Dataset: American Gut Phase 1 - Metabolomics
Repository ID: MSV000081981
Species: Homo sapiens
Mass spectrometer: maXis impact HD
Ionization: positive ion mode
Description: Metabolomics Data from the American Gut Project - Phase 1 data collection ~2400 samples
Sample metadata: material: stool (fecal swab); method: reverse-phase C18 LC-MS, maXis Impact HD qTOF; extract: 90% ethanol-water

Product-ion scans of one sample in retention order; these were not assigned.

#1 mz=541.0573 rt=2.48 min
{271.0313;100 156.0104;40 272.0358;17 273.0239;8 157.0129;4}

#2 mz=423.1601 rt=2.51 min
{421.1661;100 423.1599;67 363.1558;21 364.1705;10 277.0980;7 233.0694;6 305.1693;5 145.0188;4 203.9818;4 335.1280;4 338.1417;3 337.0072;3 376.9499;3 249.0453;3}

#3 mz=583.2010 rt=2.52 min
{583.1971;100 405.1428;11 482.1057;11 89.0567;9 301.0033;8 220.9822;8 242.1538;8 285.1797;8 327.1323;8 484.2648;8 433.0418;7 463.2500;7 567.2877;7 84.0784;7 147.9542;7 392.9836;7 289.1730;7 552.7784;7 136.0390;7 371.1910;7 461.0292;7 558.0277;7 581.2606;7 121.1015;6 481.0018;6 261.0390;6 344.1130;6 481.2921;6}

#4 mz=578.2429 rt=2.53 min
{481.2621;100 482.2738;11 361.9281;10 483.2707;9 217.0413;7 316.9593;7 186.0818;6 487.2706;6 339.1057;6 549.6774;6 215.0584;6 499.2451;6 537.3993;6 119.0860;5 207.0533;5 277.0873;5 536.9771;5 382.2016;5 402.0391;5 482.2344;5 477.0831;5 233.0736;4 444.8464;4 316.8905;4 497.2351;4 533.2750;4 397.0100;4 571.1180;4}

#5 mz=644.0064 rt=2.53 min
{644.0083;100 640.9979;16 625.2984;12 602.0444;11 193.0405;11 287.0121;10 382.0550;9 382.9261;9 429.2115;8 448.8471;8 622.6302;8 248.9194;8 283.0450;8 629.1453;8 277.0839;8 477.2403;8 642.3129;8 259.0376;7 428.1089;7 582.3124;7 451.2049;7 631.2506;7 178.1141;7 527.9043;7 628.3377;7 450.0900;6 466.8336;6 584.1445;6}

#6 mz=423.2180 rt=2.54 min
{423.2227;100 421.1699;69 391.1884;11 338.8091;7 340.0164;7 379.1136;7 363.1553;6 260.1119;6 305.1517;6 131.9727;6 331.2138;6 299.8492;5 392.2054;5 207.1099;5 284.9205;5 313.2061;5 135.0798;4 306.8924;4 354.0081;4 216.0121;4}

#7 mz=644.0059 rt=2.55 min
{644.0057;100 641.2350;21 481.2576;20 642.2515;17 641.5039;13 449.8598;12 254.9242;11 437.2604;10 627.3165;10 354.9640;10 427.1293;10 528.7818;10 263.0883;9 373.1534;9 641.3408;9 482.2654;8 580.0402;8 599.2966;8 641.0159;8 161.9970;8 436.9233;8 591.3416;8 629.0734;8 197.1359;7 327.1141;7 363.1797;7 529.1425;7 547.3745;7}

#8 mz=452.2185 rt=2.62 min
{452.2188;100 393.2084;64 394.2155;9}

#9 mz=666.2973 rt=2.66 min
{569.3137;100 570.3214;22 622.0355;13 663.2809;13 571.0891;9 641.7799;8 243.0964;7 331.2143;7 482.0427;7 562.5405;7 375.1874;7 391.0967;7 491.1472;7 478.7719;6 186.9651;6 428.1648;6 435.9768;6 649.2784;6 664.3129;6 133.0836;6 370.0837;6 471.0009;6 526.2798;5 189.0411;5 249.0481;5 132.0706;5 583.0532;5 79.0495;5}

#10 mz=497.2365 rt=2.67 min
{495.2403;100 497.2353;96 451.2152;4}

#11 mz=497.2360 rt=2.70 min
{495.2411;100 497.2369;28 437.2357;9}

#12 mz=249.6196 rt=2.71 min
{227.1055;100 233.0703;37 205.0918;35 207.0541;28 161.0644;25 163.0300;24 183.0800;17 174.0717;12 225.0716;9 219.1087;9 189.0449;8 124.0888;7 220.0177;7 181.0674;6 115.9587;6 181.0345;6 102.0925;5 118.9219;5 131.0437;5 248.0341;5 145.0159;5 141.0710;5 187.0284;5 133.0844;4 152.0619;4 222.0170;4 100.9886;4 124.9903;4}

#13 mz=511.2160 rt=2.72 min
{509.2231;100 511.2158;87 451.2188;18 407.1852;10 440.1626;8 345.1105;7 189.0448;7 357.0546;6 379.1272;5 401.0050;5 420.8022;5 453.5557;5 160.9896;4 492.0579;4 185.0964;4 221.0458;4 342.1188;4 331.2058;4 408.1908;4 484.0527;4 317.0972;3 423.4710;3 397.1299;3 463.9880;3 464.1640;3 280.9588;3 508.8852;3 509.1612;3}

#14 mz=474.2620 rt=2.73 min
{459.2800;100 133.0844;50 89.0596;47 177.1102;25 103.0398;20 460.2879;12 131.0692;10 235.1189;8 147.0695;7 221.1326;5 415.2523;5 87.0426;5 353.2159;5 474.2605;4 297.1573;4 104.0382;3 135.1040;3 219.1212;3}

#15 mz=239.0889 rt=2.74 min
{239.0885;100 198.0169;8 123.1154;6 165.1368;6}

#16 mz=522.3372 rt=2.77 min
{503.3062;100 520.3328;87 133.0856;42 89.0593;39 504.3099;25 177.1122;20 221.1376;9 505.3113;5 522.3352;4 265.1633;4 459.2795;3}

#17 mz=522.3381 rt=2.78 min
{503.3058;100 520.3326;84 133.0855;44 89.0593;40 504.3083;20 177.1119;19 221.1380;7 505.3119;5 522.3371;4 265.1635;4 459.2790;3}

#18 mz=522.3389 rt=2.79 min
{503.3065;100 520.3325;89 133.0855;51 89.0595;45 177.1118;24 504.3092;20 221.1375;6 505.3120;5 522.3391;5 265.1643;4 459.2792;3 87.0435;3}

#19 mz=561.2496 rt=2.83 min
{561.2466;100 180.9017;11 547.3322;9 265.1023;9 133.0844;8 514.2236;8 503.2255;8 87.0420;8 367.9726;8 205.0688;7 283.1135;7 459.1322;7 464.2823;7 103.0379;7 201.1779;7 237.0850;7 355.1991;7 541.2372;6 188.8659;5 206.9764;5 365.1464;5 497.1644;5 338.0788;5 443.0710;5 459.1998;5 552.3165;5 559.2606;5 463.1682;5}

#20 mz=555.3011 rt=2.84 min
{553.2499;100 555.2994;83 495.2292;9 283.0142;5 219.0163;5 281.0210;5 515.1443;4 375.0413;4 531.1020;4 553.1265;4 214.0976;4 303.9173;4 397.1231;3}

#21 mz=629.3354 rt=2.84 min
{629.3331;100 611.3278;18 627.3166;16 612.3273;15 585.2787;12 347.1432;10 548.7847;9 494.8297;9 569.3217;9 144.0725;8 507.1066;8 602.0316;8 213.0464;7 626.4419;7 245.0668;7 149.0104;6 409.2454;6 564.1357;6 349.1360;6 277.0906;6 453.1863;6 591.3467;6 294.7718;5 385.0591;5 586.8928;5 358.0974;5 627.4008;5 607.1962;5}

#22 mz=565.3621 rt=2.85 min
{547.3324;100 133.0855;50 89.0594;47 565.3619;38 548.3358;26 177.1113;21 549.3378;7 221.1377;6 265.1645;4 87.0431;4 134.0902;3}

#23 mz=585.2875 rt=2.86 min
{585.2898;100 583.2928;54}

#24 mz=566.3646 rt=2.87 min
{564.3588;100 547.3328;68 133.0856;35 89.0592;33 548.3361;18 177.1122;14 566.3656;5 221.1381;4 549.3365;4}

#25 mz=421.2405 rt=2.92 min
{421.2383;100 419.2265;21 373.2029;13 391.9464;11 275.9996;10 296.1527;9 172.9075;9 291.1178;9 290.9601;9 361.0731;9 419.1691;9 392.3990;8 419.1322;8 221.1318;8 375.0717;8 120.0828;7 147.0787;7 349.0142;7 128.1166;7 367.1301;7 307.9610;6 237.0021;6 333.9509;6 361.2361;6 373.9863;6 377.0132;6 410.6918;6 419.0374;6}

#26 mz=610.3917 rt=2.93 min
{608.3852;100 591.3591;45 133.0852;29 89.0594;26 592.3613;12 177.1127;11 610.3917;7 593.3649;3}

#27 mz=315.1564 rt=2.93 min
{315.1569;100 293.1436;15 207.0553;11 89.0591;11 277.1003;9 166.0892;7 233.0672;6 163.0280;6 145.0215;5 144.0767;4 251.0795;4 225.0630;4 303.1127;4 213.2689;3 218.0997;3 189.0423;3 193.0449;3 243.1577;3 133.0883;3 234.0756;3 161.0671;3 271.1269;3 205.0923;2 221.1347;2 307.1707;2 87.0401;2 126.0428;2 188.1004;2}

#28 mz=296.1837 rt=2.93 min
{89.0594;100 133.0854;81 124.0798;33 102.0679;27 177.1142;20 80.0547;18 146.0933;15 155.0976;11 111.0726;4 239.1413;4 142.0921;4 140.9860;3 85.1001;3 164.1013;3 89.0377;3 117.0863;3 134.0901;3 265.1639;3}

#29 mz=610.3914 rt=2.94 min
{608.3853;100 591.3585;43 89.0594;26 133.0856;25 592.3635;12 177.1116;12 610.3919;7 221.1386;3}

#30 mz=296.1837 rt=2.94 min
{133.0856;100 89.0589;93 177.1124;41 80.0547;40 102.0670;29 124.0813;25 155.0977;20 87.0428;9 142.0881;8 134.0873;8 107.0721;7 221.1414;7 131.0701;6 156.1040;5 159.0732;4 146.0943;4 138.1363;4 178.1125;4 243.0374;4 283.1802;4 81.0548;4 173.1396;4 175.0931;4}

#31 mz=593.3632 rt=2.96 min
{591.3589;100 133.0853;69 89.0592;53 177.1114;40 221.1379;13 309.1922;7 593.3665;6 175.0951;5 353.2112;5 265.1657;5 87.0437;5 547.3336;4 327.2034;4 441.2669;4 178.1161;4 134.0880;3 90.0627;3 371.2259;3 283.1739;3 503.3027;3}

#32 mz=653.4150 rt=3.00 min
{653.4149;100 635.3851;99 133.0853;64 89.0595;60 636.3884;34 177.1122;28 134.0899;6 637.3857;6 221.1396;5 87.0435;4 131.0686;4 309.1938;4}

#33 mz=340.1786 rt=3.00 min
{340.1790;100 338.1724;3 144.0745;2 210.1195;1 133.0857;1 337.1731;1 89.0586;1 167.0923;1 329.6924;1 165.0962;1 134.0888;1 175.1916;1 309.1835;1 316.1650;1 188.1025;1 184.0816;1 142.0365;1 166.0840;1}

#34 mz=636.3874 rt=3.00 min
{133.0854;100 89.0595;84 177.1114;52 636.3885;44 221.1370;14 175.0950;11 309.1936;10 265.1659;10 87.0429;9 131.0697;8 134.0886;8 353.2174;8 178.1148;6 397.2377;5 547.3312;4 591.3597;3 219.1214;3 222.1482;3}

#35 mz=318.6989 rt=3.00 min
{89.0591;100 133.0854;84 177.1112;41 102.0676;22 80.0546;21 155.0988;21 124.0807;15 146.0936;12 221.1372;11 164.1046;7 90.0632;7 199.1270;5 87.0433;5 168.1064;4 111.0742;4 134.0895;4}

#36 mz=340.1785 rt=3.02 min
{340.1786;100 338.1712;3 89.0599;2 177.1102;1 317.1570;1 188.1033;1 134.0897;1 144.0773;1 337.6588;1 133.0879;1 271.0432;1 171.0650;1 320.0800;1}

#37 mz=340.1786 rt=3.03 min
{340.1783;100 89.0585;2 133.0842;2 329.6870;1 337.6766;1 166.0895;1 317.1420;1 177.1104;1 338.1735;1 338.6700;1 84.9590;1 283.1728;1 212.1105;1 295.9613;1 106.9869;1 144.0683;1 163.1442;1 240.1106;1 163.0200;1 222.1400;1 188.0986;1 135.0885;1 137.1298;1}

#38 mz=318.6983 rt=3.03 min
{89.0592;100 133.0856;83 177.1119;49 102.0680;26 155.0977;22 124.0807;20 80.0539;14 146.0932;14 221.1424;14 199.1273;11 111.0702;9 168.1070;8 134.0872;6 142.0906;6 90.0608;5 87.0427;4 164.1025;4 135.0876;3}

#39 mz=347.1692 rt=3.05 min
{347.1681;100 266.8785;12 177.0755;11 89.0600;10 204.0646;10 315.2180;9 232.9569;9 147.0358;8 161.0495;8 344.6541;7 152.0784;7 185.1304;7 283.0152;6 131.0687;6 326.0574;6 345.1573;6 209.1141;6 269.1307;6 132.0657;5 263.0701;5 245.0134;5 300.1067;5 321.1086;4}

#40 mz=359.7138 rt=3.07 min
{89.0593;100 133.0846;81 166.0906;78 144.0763;48 188.1031;40 177.1103;36 351.2020;33 232.1299;31 221.1385;27 210.1171;25 337.1711;16 351.7048;13 134.0862;9 218.0972;8 90.0611;8 207.0566;8 265.1634;7 277.0990;7 233.0682;7 155.0984;6 175.0897;5 309.1901;5 240.1137;5 283.1711;5 124.0792;5 329.1799;5 145.0191;5 196.0842;5}

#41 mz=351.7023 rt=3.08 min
{89.0596;100 166.0907;61 133.0855;59 177.1118;51 144.0777;41 188.1028;31 210.1161;21 221.1356;15 178.1125;8 90.0627;8 145.0822;8 232.1256;8 341.2113;4 131.0727;4 87.0405;4 283.1732;4 122.0635;4 254.1460;4 134.0907;4}

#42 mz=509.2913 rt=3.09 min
{509.2915;100 507.2757;71 245.0707;10 350.7531;10 507.1553;9 189.0413;8 298.1491;8 311.9500;8 327.9283;8 141.0527;8 311.0515;8 143.0513;7 405.2040;7 507.4872;7 470.2501;7 147.0537;7 192.9633;7 288.9354;7 131.0887;6 395.0990;6 431.0754;6 477.1305;6 190.9086;6 451.2505;6 98.9863;6 190.9576;6 506.2466;6 89.0598;6}

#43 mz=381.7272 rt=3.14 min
{89.0593;100 133.0851;60 373.2139;49 166.0896;39 177.1123;37 144.0767;36 188.1041;35 210.1173;24 221.1342;16 232.1269;14 362.2179;11 362.7254;11 373.7127;11 254.1425;9 283.1749;8 134.0889;7 298.1703;7 207.0532;6 265.1631;6 351.2067;6 124.0818;6 251.0796;5 139.0535;5 374.2167;5 218.1050;5 146.0912;5 329.1833;4 178.1179;4}

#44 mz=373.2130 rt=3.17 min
{89.0587;100 133.0849;57 166.0885;27 124.0803;18 177.1141;15 210.1122;14 175.0968;12 144.0731;12 373.2149;10 158.9745;9 371.1660;9 231.1238;8 188.1194;8 209.9600;8 221.1348;7 164.1038;7 309.1781;7 277.0108;7 371.2049;7 348.9943;7 257.1032;7 297.9367;7 232.1167;6 265.1693;6 201.1261;6 267.0541;6 186.0188;6 226.0956;6}

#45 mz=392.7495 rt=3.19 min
{133.0853;100 89.0591;92 177.1115;57 102.0674;20 144.0776;19 166.0922;18 221.1378;18 199.1250;16 155.0983;14 243.1530;12 124.0799;10 188.1026;9 80.0537;7 175.0976;6 210.1171;6 384.2356;6 283.1763;6 178.1167;5 309.1909;5 87.0425;5 340.2133;4 146.0920;4 151.0989;4 391.1964;3 164.1057;3 168.1056;3 90.0627;3 384.7426;3}

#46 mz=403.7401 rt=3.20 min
{89.0594;100 133.0857;78 395.2267;52 166.0900;45 177.1124;40 188.1028;37 144.0771;36 210.1156;35 232.1289;25 221.1394;24 254.1428;21 384.2387;17 395.7331;17 265.1681;11 155.0956;8 199.1170;7 175.0925;7 276.1539;6 233.0652;6 107.0682;6 243.1563;6 90.0627;5 298.1641;5 394.7551;5 217.1022;5 102.0667;5 318.1967;4 251.0724;4}

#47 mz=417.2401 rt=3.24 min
{89.0590;100 133.0854;75 177.1130;35 166.0895;34 221.1384;28 144.0774;24 188.1022;24 210.1158;12 417.2402;9 87.0424;9 199.1263;9 175.0955;9 155.0996;8 232.1288;7 406.7543;7 243.1507;5 102.0659;5 134.0867;4 80.0536;4 167.0977;4 90.0655;4 131.0687;4 178.1148;4 309.1914;4 415.2596;3 254.1434;3 283.1751;3 239.1501;3}

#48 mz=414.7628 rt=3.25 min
{133.0849;100 89.0594;100 177.1123;89 221.1367;36 166.0900;31 199.1243;27 102.0668;26 188.1021;24 144.0765;22 406.2468;19 155.0991;13 210.1183;13 243.1540;11 124.0827;9 239.1470;9 87.0422;8 131.0713;7 190.1220;7 309.1893;7 90.0624;7 384.2370;7 265.1631;6 147.0635;6 232.1283;6 217.0887;5 80.0550;5 134.0916;5 244.1575;5}

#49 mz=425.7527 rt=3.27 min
{133.0857;100 89.0585;75 177.1112;68 166.0907;58 417.2365;51 221.1384;29 188.1018;29 155.1000;25 254.1429;24 87.0437;22 144.0789;21 210.1178;19 417.7378;19 151.0648;17 232.1322;16 261.1312;13 418.2399;13 146.0948;13 131.0712;12 414.7695;11 276.1579;10 90.0613;9 406.2488;9 103.0374;8 80.0539;7 164.1030;6 373.2202;6 287.1451;6}

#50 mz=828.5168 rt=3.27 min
{828.5214;100 133.0864;47 87.0452;22 607.5897;16 825.4554;15 89.0577;14 646.3404;13 811.4993;13 307.0425;12 760.2186;11 650.5104;11 437.0526;11 500.5819;11 611.7540;11 137.0629;10 503.5624;10 744.8665;10 159.1008;9 650.3295;9 723.1213;9 816.1237;9 657.2018;9 713.4453;9 253.1056;9 277.0768;9 175.1054;8 391.1070;8 647.2862;8}

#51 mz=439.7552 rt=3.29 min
{89.0592;100 133.0856;80 177.1123;34 166.0885;31 188.1018;31 144.0768;29 210.1176;21 232.1270;13 254.1418;12 87.0427;12 221.1372;11 155.0981;9 175.0944;8 146.0934;7 265.1653;7 134.0867;6 168.1070;5 80.0530;4 331.1728;4 222.1401;4 283.1753;4 124.0818;4 178.1114;4 107.0689;3 131.0698;3 102.0659;3 309.1887;3}
